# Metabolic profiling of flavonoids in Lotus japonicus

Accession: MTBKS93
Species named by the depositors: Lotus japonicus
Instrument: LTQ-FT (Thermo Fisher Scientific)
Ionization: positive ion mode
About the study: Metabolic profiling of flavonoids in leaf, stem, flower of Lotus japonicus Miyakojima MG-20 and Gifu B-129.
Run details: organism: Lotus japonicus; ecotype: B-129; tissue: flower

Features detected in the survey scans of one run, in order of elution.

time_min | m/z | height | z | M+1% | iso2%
19.62 | 405.4591 | 1.0e4 | - | - | -
19.67 | 425.1921 | 3.1e4 | - | - | -
19.67 | 405.2083 | 1.5e4 | - | - | -
19.67 | 374.5654 | 1.1e4 | - | - | -
19.73 | 401.1520 | 3.4e4 | - | - | -
19.73 | 259.6087 | 3.3e4 | - | - | -
19.73 | 811.9193 | 3.1e4 | - | - | -
19.73 | 278.1396 | 2.6e4 | - | - | -
19.73 | 270.6007 | 2.5e4 | - | - | -
19.77 | 531.1974 | 2.3e4 | - | - | -
19.77 | 211.0830 | 2.2e4 | - | - | -
19.77 | 261.1137 | 1.9e4 | - | - | -
19.77 | 270.5981 | 1.7e4 | - | - | -
19.77 | 204.3191 | 1.4e4 | - | - | -
19.83 | 265.1021 | 2.3e4 | - | - | -
19.83 | 562.3482 | 2.1e4 | - | - | -
19.83 | 305.1428 | 1.9e4 | - | - | -
19.83 | 298.0604 | 1.7e4 | - | - | -
19.89 | 543.1767 | 2.5e4 | - | - | -
19.89 | 269.3451 | 2.3e4 | - | - | -
19.89 | 265.1008 | 1.6e4 | - | - | -
19.89 | 400.6449 | 1.6e4 | - | - | -
19.95 | 550.6775 | 2.5e4 | - | - | -
19.95 | 538.1753 | 2.2e4 | - | - | -
20.01 | 563.1831 | 2.6e4 | - | - | -
20.11 | 569.8173 | 1.3e4 | - | - | -
20.17 | 266.2325 | 3.1e4 | - | - | -
20.17 | 271.1878 | 2.0e4 | - | - | -
20.17 | 360.1500 | 1.5e4 | - | - | -
20.17 | 550.8413 | 1.3e4 | - | - | -
20.29 | 378.0303 | 1.5e4 | - | - | -
20.35 | 612.8200 | 1.8e4 | - | - | -
20.35 | 377.0414 | 1.7e4 | - | - | -
20.35 | 280.9189 | 9.3e3 | - | - | -
20.41 | 570.3269 | 2.8e4 | - | - | -
20.47 | 1142.6599 | 2.6e4 | 1 | 36 | -
20.47 | 287.1618 | 1.9e4 | - | - | -
20.47 | 379.0385 | 1.4e4 | - | - | -
20.47 | 811.3957 | 9.3e3 | - | - | -
20.53 | 277.1367 | 2.3e4 | - | - | -
20.59 | 278.1428 | 1.4e4 | - | - | -
20.65 | 559.3694 | 6.3e3 | - | - | -
20.70 | 294.2639 | 1.8e4 | - | - | -
20.70 | 379.8820 | 7.8e3 | - | - | -
20.70 | 367.2362 | 4.8e3 | - | - | -
20.76 | 376.0332 | 1.8e4 | - | - | -
20.76 | 722.2088 | 1.7e4 | - | - | -
20.76 | 379.8903 | 7.3e3 | - | - | -
20.82 | 570.8293 | 1.9e4 | - | - | -
20.82 | 1141.6154 | 1.3e4 | - | - | -
20.82 | 374.8919 | 9.0e3 | - | - | -
20.82 | 207.1588 | 7.2e3 | - | - | -
20.88 | 287.1619 | 1.6e4 | - | - | -
20.88 | 569.8191 | 1.4e4 | - | - | -
20.88 | 1126.6439 | 7.0e3 | - | - | -
20.94 | 203.0948 | 6.3e3 | - | - | -
21.00 | 266.2326 | 3.2e4 | 1 | 18 | -
21.06 | 294.2639 | 2.2e4 | - | - | -
21.06 | 377.0417 | 1.9e4 | - | - | -
21.06 | 462.1376 | 1.7e4 | - | - | -
21.06 | 746.2358 | 9.1e3 | - | - | -
21.06 | 559.8631 | 6.7e3 | - | - | -
21.06 | 405.7101 | 4.7e3 | - | - | -
21.06 | 281.1683 | 3.5e3 | - | - | -
21.12 | 280.9201 | 7.6e3 | - | - | -
21.12 | 380.2161 | 7.4e3 | - | - | -
21.12 | 1140.5765 | 5.3e3 | - | - | -
21.24 | 271.1880 | 3.2e4 | - | - | -
21.24 | 562.8368 | 1.3e4 | - | - | -
21.24 | 207.1591 | 5.7e3 | - | - | -
21.30 | 378.0302 | 1.7e4 | - | - | -
21.30 | 287.1617 | 1.2e4 | - | - | -
21.36 | 282.0948 | 3.6e4 | - | - | -
21.36 | 261.1161 | 1.4e4 | - | - | -
21.36 | 460.1217 | 1.3e4 | - | - | -
21.42 | 439.1926 | 1.7e4 | - | - | -
21.42 | 444.1479 | 1.6e4 | - | - | -
21.42 | 540.9472 | 8.5e3 | - | - | -
21.42 | 434.1594 | 6.7e3 | - | - | -
21.42 | 375.2256 | 3.6e3 | - | - | -
21.48 | 405.4585 | 1.2e4 | - | - | -
21.54 | 250.1286 | 1.7e4 | - | - | -
21.54 | 305.1440 | 7.0e3 | - | - | -
21.54 | 570.3148 | 6.4e3 | - | - | -
21.60 | 405.2083 | 1.5e4 | - | - | -
21.60 | 1121.7327 | 7.4e3 | - | - | -
21.60 | 611.2736 | 3.3e3 | - | - | -
21.66 | 272.1913 | 5.8e3 | - | - | -
21.66 | 559.3518 | 4.2e3 | - | - | -
21.72 | 235.1805 | 2.1e4 | - | - | -
21.72 | 540.6125 | 1.1e4 | - | - | -
21.72 | 541.2008 | 9.0e3 | - | - | -
21.72 | 821.4062 | 6.0e3 | - | - | -
21.72 | 609.2586 | 5.8e3 | - | - | -
21.72 | 281.1704 | 4.7e3 | - | - | -
21.72 | 299.0723 | 4.3e3 | - | - | -
21.78 | 287.1620 | 1.0e4 | - | - | -
21.84 | 391.2846 | 9.5e3 | - | - | -
21.90 | 1141.6158 | 1.1e4 | - | - | -
21.90 | 812.9919 | 1.0e4 | - | - | -
